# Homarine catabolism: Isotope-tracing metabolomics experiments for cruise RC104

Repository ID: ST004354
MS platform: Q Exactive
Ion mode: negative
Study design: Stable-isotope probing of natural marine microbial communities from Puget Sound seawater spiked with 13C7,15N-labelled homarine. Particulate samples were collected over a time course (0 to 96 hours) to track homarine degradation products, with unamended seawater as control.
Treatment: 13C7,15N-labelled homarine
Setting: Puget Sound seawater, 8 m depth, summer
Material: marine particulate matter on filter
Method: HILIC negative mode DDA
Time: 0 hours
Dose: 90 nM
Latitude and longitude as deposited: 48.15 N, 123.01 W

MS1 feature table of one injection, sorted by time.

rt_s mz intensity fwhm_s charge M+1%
623 87.9713 1.1e5 29 - -
624 70.9448 6.6e5 43 - -
624 72.9418 5.4e5 47 - -
624 248.0512 1.2e5 60 - -
625 111.9255 1.4e5 67 - -
631 144.8686 2.2e5 60 - -
631 61.1150 9.1e4 6 - -
632 167.0122 1.2e5 51 - -
633 83.0238 3.1e5 7 - -
633 289.0694 2.9e5 16 1 11
634 106.0398 1.7e6 5 1 5
634 107.0350 2.9e5 5 - -
634 146.8656 2.4e5 62 - -
634 145.0509 1.7e5 5 - -
634 114.9190 1.4e5 66 - -
634 92.0241 1.3e5 6 - -
634 91.0288 1.3e5 6 - -
634 131.0351 1.1e5 6 - -
634 113.9226 1.1e5 63 - -
634 134.0348 9.5e4 5 - -
634 130.0399 9.1e4 5 - -
634 65.0132 9.0e4 6 - -
634 120.0555 8.7e4 5 - -
636 131.8888 6.9e5 47 - -
636 148.8627 9.3e4 45 - -
636 253.0925 8.8e4 16 - -
637 129.8917 7.3e5 72 - -
637 88.0027 1.2e5 67 - -
638 117.0181 1.2e5 58 - -
638 61.1150 8.7e4 9 - -
639 94.9238 4.4e5 12 - -
639 154.0169 2.5e5 51 - -
641 96.9684 1.3e7 76 1 0
641 110.9247 1.2e6 73 - -
642 130.8880 6.8e6 72 1 11
642 128.8909 6.1e6 70 - -
642 155.9100 1.9e6 90 - -
642 112.9218 8.5e5 72 - -
642 159.9044 3.0e5 66 - -
642 158.9079 1.7e5 90 - -
645 61.9870 6.4e6 65 - -
645 157.9072 1.5e6 90 - -
645 61.0004 1.0e5 9 - -
646 133.8858 2.3e5 69 - -
648 94.9238 4.1e5 21 - -
648 126.9024 2.1e5 65 - -
648 61.0166 1.0e5 8 - -
649 245.0428 2.6e5 30 - -
649 156.9108 2.2e5 88 - -
650 97.9718 1.6e5 70 - -
650 128.8993 1.5e5 56 - -
652 135.0287 1.6e5 45 - -
654 134.8824 3.6e5 70 - -
654 61.0006 1.5e5 19 - -
654 188.8790 1.0e5 39 - -
655 224.8114 1.6e5 22 1 24
656 206.8453 9.6e4 28 - -
658 92.9267 4.2e5 5 - -
658 92.0241 1.3e5 5 - -
658 61.0167 9.4e4 6 - -
659 61.1150 9.1e4 6 - -
661 92.9586 7.1e5 84 1 11
661 61.0167 8.8e4 9 - -
661 168.9156 8.8e4 52 - -
663 108.9362 1.7e5 38 - -
665 184.9264 1.9e5 38 1 9
665 164.8385 1.3e5 29 - -
665 215.0321 1.2e5 16 1 14
666 134.8637 1.6e5 105 - -
666 162.8412 1.5e5 24 - -
666 169.8326 1.2e5 43 - -
668 160.8410 7.4e5 20 - -
668 164.8352 2.2e5 20 - -
668 170.8323 1.7e5 15 1 8
669 162.8381 7.3e5 20 - -
670 197.8072 4.3e5 13 1 2
670 132.8667 3.3e5 58 - -
670 195.8101 3.0e5 14 - -
670 168.8353 1.1e5 19 - -
670 150.9494 1.0e5 22 - -
671 61.0007 1.1e5 17 - -
681 124.0062 1.1e6 16 1 2
682 95.9789 1.9e5 8 - -
684 75.9933 2.6e5 25 - -
684 128.0313 1.9e5 17 - -
684 96.9761 1.4e5 8 - -
684 214.0810 1.2e5 22 - -
684 145.0509 1.0e5 19 - -
684 171.0055 9.4e4 15 - -
688 88.0391 1.2e5 27 - -
689 96.9761 1.9e5 5 - -
690 94.9793 5.8e6 27 - -
690 76.9687 3.3e5 24 - -
690 134.9594 1.4e5 23 - -
690 172.9570 1.1e5 19 - -
691 95.9788 3.0e5 22 1 14
691 115.0024 1.5e5 40 - -
694 96.9761 2.0e5 14 - -
696 134.9807 1.8e5 190 - -
698 74.9925 2.0e6 202 - -
698 145.0607 1.5e5 18 - -
700 76.9900 3.5e5 198 - -
701 165.0183 2.0e5 26 1 11
703 75.9933 2.8e5 41 - -
703 133.9839 1.7e5 191 - -
704 121.0282 1.0e5 23 - -
705 132.9831 6.7e5 191 - -
709 61.0167 8.7e4 17 - -
710 61.0005 1.1e5 7 - -
711 214.0808 1.2e5 26 1 16
716 145.0509 1.3e5 7 - -
720 214.0809 1.4e5 16 - -
720 61.0007 1.2e5 16 - -
723 140.9644 1.3e5 88 - -
728 61.9870 1.8e6 52 - -
728 214.0478 1.8e5 16 - -
731 128.0341 2.2e5 19 1 7
733 146.0447 2.5e6 19 1 6
733 102.0547 2.9e5 19 1 5
734 186.0250 2.2e5 19 1 8
734 214.0807 1.1e5 6 - -
740 75.9933 2.8e5 39 - -
740 61.0008 1.1e5 5 - -
741 317.0544 2.9e5 18 1 11
742 214.0806 1.3e5 14 - -
742 61.0004 1.3e5 6 - -
744 61.1149 1.0e5 8 - -
751 107.0350 4.1e5 24 1 3
751 145.0508 1.3e5 6 - -
751 120.0555 1.1e5 23 - -
757 83.0237 3.0e5 18 - -
757 148.0505 9.3e4 30 - -
758 61.0168 9.6e4 11 - -
761 132.0290 1.9e5 23 - -
766 117.0181 1.6e5 19 1 6
769 61.9870 1.4e6 9 - -
770 171.0054 1.3e5 25 - -
770 61.0007 1.1e5 8 - -
775 61.9870 1.4e6 39 - -
777 61.0167 1.1e5 5 - -
783 61.0168 1.1e5 6 - -
788 61.0166 1.0e5 5 - -
792 61.0168 1.2e5 8 - -
793 61.0005 1.2e5 17 - -
793 172.9759 8.9e4 120 - -
797 214.0809 1.4e5 15 - -
797 61.0008 1.0e5 5 - -
797 145.0508 1.0e5 19 - -
798 165.0183 1.5e5 19 - -
800 61.1150 9.2e4 18 - -
801 61.0167 9.8e4 9 - -
804 190.9741 1.6e5 188 - -
805 61.0008 9.8e4 10 - -
808 214.0803 1.2e5 12 - -
809 61.0168 9.8e4 20 - -
809 100.9843 9.4e4 198 - -
812 61.0005 1.3e5 7 - -
813 75.9933 2.7e5 44 - -
815 133.0131 4.3e5 24 1 5
818 140.9644 1.4e5 102 - -
826 145.0509 1.1e5 14 - -
836 148.9608 3.4e5 189 - -
836 206.9517 1.3e5 128 - -
836 61.0007 1.2e5 25 - -
838 61.9870 1.1e6 10 - -
841 61.0005 1.2e5 9 - -
843 61.0168 1.1e5 13 - -
846 75.9933 2.6e5 10 - -
851 90.9700 1.8e6 196 - -
851 75.9933 2.5e5 16 - -
851 145.0509 8.9e4 14 - -
855 98.9655 1.2e5 5 - -
859 106.0397 1.4e6 18 1 6
859 107.0350 3.7e5 16 - -
859 109.0394 3.6e5 19 1 5
859 83.0237 3.5e5 8 - -
859 132.0555 1.7e5 19 - -
859 145.0508 1.4e5 6 - -
859 92.0241 1.3e5 9 - -
859 61.1148 1.0e5 5 - -
859 105.0445 8.8e4 18 - -
860 82.0285 1.2e5 9 - -
860 136.0505 1.1e5 19 - -
861 61.9870 2.1e6 16 - -
862 138.9361 2.2e5 3 - -
865 75.0074 1.4e5 17 - -
866 118.9408 6.4e5 35 - -
867 218.8933 1.7e5 5 - -
867 61.9981 1.4e5 6 - -
868 61.1150 5.0e5 5 - -
868 98.9648 2.8e5 17 - -
868 532.7674 9.6e4 7 - -
868 61.9951 6.7e6 27 - -
868 136.9389 3.3e6 35 - -
868 61.0168 7.7e5 4 - -
868 213.0742 2.5e5 205 - -
868 115.0752 1.3e5 80 - -
868 88.0391 1.2e5 9 - -
869 62.9960 5.2e6 33 1 2
869 174.9365 1.9e5 22 - -
870 216.8963 2.1e6 26 - -
870 96.9756 9.6e5 5 - -
870 96.9406 9.4e5 5 - -
872 97.9581 5.5e6 8 - -
872 106.0397 2.7e6 5 - -
872 83.0238 1.0e6 4 - -
872 109.0394 5.8e5 6 - -
872 91.0288 4.8e5 5 - -
872 96.9687 4.5e5 5 - -
872 137.9397 3.6e5 19 - -
872 195.9308 3.3e5 13 - -
872 95.9509 2.1e5 18 - -
872 93.0332 1.4e5 18 - -
873 61.0006 6.9e5 18 - -
873 84.0078 3.1e5 19 - -
873 100.9538 1.6e5 8 - -
873 123.6962 1.4e5 14 - -
873 61.0140 8.8e4 15 - -
873 314.8641 4.8e6 15 1 14
873 195.9261 1.6e6 13 - -
873 176.9160 1.2e6 15 - -
873 96.7125 1.1e6 3 - -
873 292.8947 1.1e6 10 - -
873 428.8088 2.7e5 9 - -
873 198.9183 2.3e5 11 - -
873 81.0445 1.9e5 222 - -
873 414.8280 1.8e5 14 - -
873 138.9348 1.7e5 30 - -
873 226.0537 1.4e5 8 - -
873 123.6504 1.2e5 6 - -
874 96.9587 7.4e8 17 1 0
874 194.9267 9.7e7 16 - -
874 196.9225 8.8e6 15 - -
874 97.9581 5.6e6 7 - -
874 79.9561 1.5e6 15 - -
874 216.9088 1.2e6 20 - -
874 412.8313 6.9e5 12 - -
874 435.9197 5.0e5 11 - -
874 198.9268 2.8e5 12 - -
874 214.0811 2.8e5 25 - -
874 390.8621 2.0e5 6 - -
874 294.8903 2.0e5 10 - -
875 196.9309 1.5e6 18 - -
875 330.8416 1.3e6 17 - -
875 232.8739 6.0e5 27 - -
875 138.9365 4.4e5 31 - -
875 217.8971 3.5e5 22 - -
875 218.8938 3.1e5 15 - -
875 332.8374 1.8e5 11 - -
875 336.8336 1.2e5 8 - -
876 96.9459 3.5e5 8 - -
876 100.9587 3.3e5 13 - -
876 215.0736 2.4e5 103 - -
877 97.2058 1.3e6 13 - -
877 96.7127 1.3e6 4 - -
877 96.9766 1.2e6 5 - -
877 103.9976 4.3e5 43 - -
877 97.0475 3.4e5 10 - -
877 61.0361 2.3e5 23 - -
878 96.9414 9.7e5 14 - -
878 96.9439 4.8e5 12 - -
879 96.9761 8.9e5 5 - -
880 98.9654 5.3e5 21 - -
880 96.9731 3.3e5 9 - -
881 61.9870 2.8e6 19 - -
881 152.9166 9.8e5 34 - -
881 61.1150 5.8e5 12 - -
881 61.0364 1.7e5 11 - -
882 97.0090 9.1e5 6 - -
882 61.0168 7.4e5 13 - -
882 96.9090 5.0e5 7 - -
882 91.0207 1.0e5 315 - -
884 61.9870 2.9e6 14 - -
884 137.9397 4.1e5 15 - -
885 96.9764 5.5e5 7 - -
885 61.0008 5.4e5 9 - -
885 218.8940 2.6e5 8 - -
885 205.1592 9.9e4 368 - -
886 61.0169 4.0e5 6 - -
886 214.0811 2.1e5 16 - -
887 141.0003 1.2e5 266 - -
887 97.0476 9.7e4 10 - -
889 61.9953 4.7e6 4 - -
889 96.9683 7.0e5 52 - -
889 96.9765 3.7e5 11 - -
890 107.0350 4.9e5 4 - -
890 91.0288 3.3e5 4 - -
890 145.0509 2.1e5 4 - -
890 68.0129 1.9e5 6 - -
890 136.0504 1.5e5 4 - -
890 92.0241 1.5e5 4 - -
890 65.0132 1.4e5 4 - -
890 97.0393 9.7e4 4 - -
890 163.0616 9.3e4 5 - -
891 61.0169 2.6e5 4 - -
892 61.1149 1.6e5 9 - -
904 194.9298 9.8e4 25 - -
917 214.0808 1.3e5 25 - -
919 75.9933 2.3e5 45 - -
921 61.9870 9.9e5 5 - -
921 61.0004 9.5e4 18 - -
922 61.0168 1.1e5 5 - -
924 98.9655 1.4e5 35 - -
931 214.0807 1.2e5 30 - -
936 75.9933 2.5e5 61 - -
939 116.9273 1.1e5 21 - -
941 61.9870 9.1e5 8 - -
954 61.9870 9.4e5 24 - -
954 214.0809 1.2e5 14 - -
957 76.9900 2.9e5 80 - -
958 61.0007 1.1e5 29 - -
959 98.9655 1.2e5 25 - -
959 61.0170 8.7e4 8 - -
963 61.0003 8.9e4 9 - -
969 214.0808 1.3e5 19 - -
974 82.0397 1.2e5 68 - -
974 61.1150 8.8e4 29 - -
976 61.0007 1.1e5 14 - -
976 107.0431 9.6e4 19 - -
979 214.0808 1.3e5 21 - -
980 61.9870 9.6e5 18 - -
983 145.0508 1.7e5 22 - -
983 131.0350 9.0e4 5 - -
985 61.0168 1.3e5 5 - -
988 61.0005 1.2e5 15 - -
990 61.9870 8.9e5 7 - -
992 61.0168 1.0e5 6 - -
994 61.9953 1.4e6 5 - -
997 120.0554 1.3e5 29 - -
998 75.9933 2.1e5 7 - -
1000 61.9870 9.8e5 11 - -
1004 61.1149 1.1e5 17 - -
1004 94.9917 1.1e5 76 - -
1005 61.0167 1.4e5 5 - -
1006 145.0508 1.8e5 24 - -
1006 214.0807 1.2e5 7 - -
1006 131.0351 9.2e4 29 - -
1007 61.0006 1.3e5 21 - -
1016 116.9273 2.2e5 74 - -
1021 61.0168 1.3e5 4 - -
1025 212.0939 9.2e4 26 - -
1027 214.0810 1.3e5 23 - -
1030 98.9655 1.2e5 139 - -
1030 212.0542 8.6e4 15 - -
1034 131.0351 1.2e5 26 - -
1034 107.0237 1.2e5 7 - -
1034 61.0004 1.1e5 7 - -
1034 214.0806 1.0e5 12 - -
1034 124.0504 9.6e4 17 - -
1039 61.0006 1.4e5 20 - -
1041 214.0807 1.1e5 8 - -
1046 76.9900 3.0e5 347 - -
1048 61.9870 9.9e5 15 - -
1048 94.9917 1.4e5 43 - -
1049 131.0351 1.2e5 25 - -
1058 61.9870 8.8e5 11 - -
1075 61.0167 1.1e5 10 - -
1079 61.0168 1.6e5 7 - -
1079 95.0237 1.1e5 25 - -
1080 61.0007 1.3e5 5 - -
1084 214.0800 1.1e5 12 - -
1089 61.0005 1.2e5 16 - -
1096 214.0809 1.2e5 14 - -
1099 124.0504 9.9e4 57 - -
1100 61.9870 8.8e5 29 - -
1100 96.9588 2.4e5 66 - -
1100 94.9917 2.0e5 48 - -
1100 61.0166 1.2e5 9 - -
1105 110.0347 1.0e5 23 - -
1106 91.0288 3.8e5 91 1 4
1106 75.9933 2.4e5 124 - -
1106 145.0508 2.2e5 38 - -
1106 148.0505 1.8e5 17 - -
1106 122.0347 1.7e5 34 - -
1106 131.0351 1.2e5 21 - -
1106 163.0615 1.2e5 26 - -
1106 107.0431 9.9e4 37 - -
1114 61.0006 1.3e5 16 - -
1121 83.0237 6.6e5 41 1 3
1121 136.0504 1.9e5 43 - -
1121 68.0128 1.5e5 16 - -
1121 108.0190 1.0e5 11 - -
1124 61.1150 9.2e4 14 - -
1125 131.0351 1.2e5 11 - -
1126 61.0007 1.2e5 9 - -
1127 61.9870 8.1e5 27 - -
1127 214.0809 1.4e5 27 - -
1136 75.9933 2.5e5 20 - -
1136 214.0806 1.2e5 5 - -
1140 131.0351 1.1e5 15 - -
1140 124.0504 9.8e4 45 - -
1149 172.9759 9.6e4 466 - -
1150 61.0007 1.2e5 10 - -
1151 61.0166 9.4e4 6 - -
1153 94.9917 2.2e5 49 - -
1153 131.0351 1.2e5 12 - -
1157 61.0004 1.2e5 10 - -
1158 83.0238 5.4e5 16 - -
1158 131.0351 1.2e5 8 - -
1160 86.0234 1.2e5 136 - -
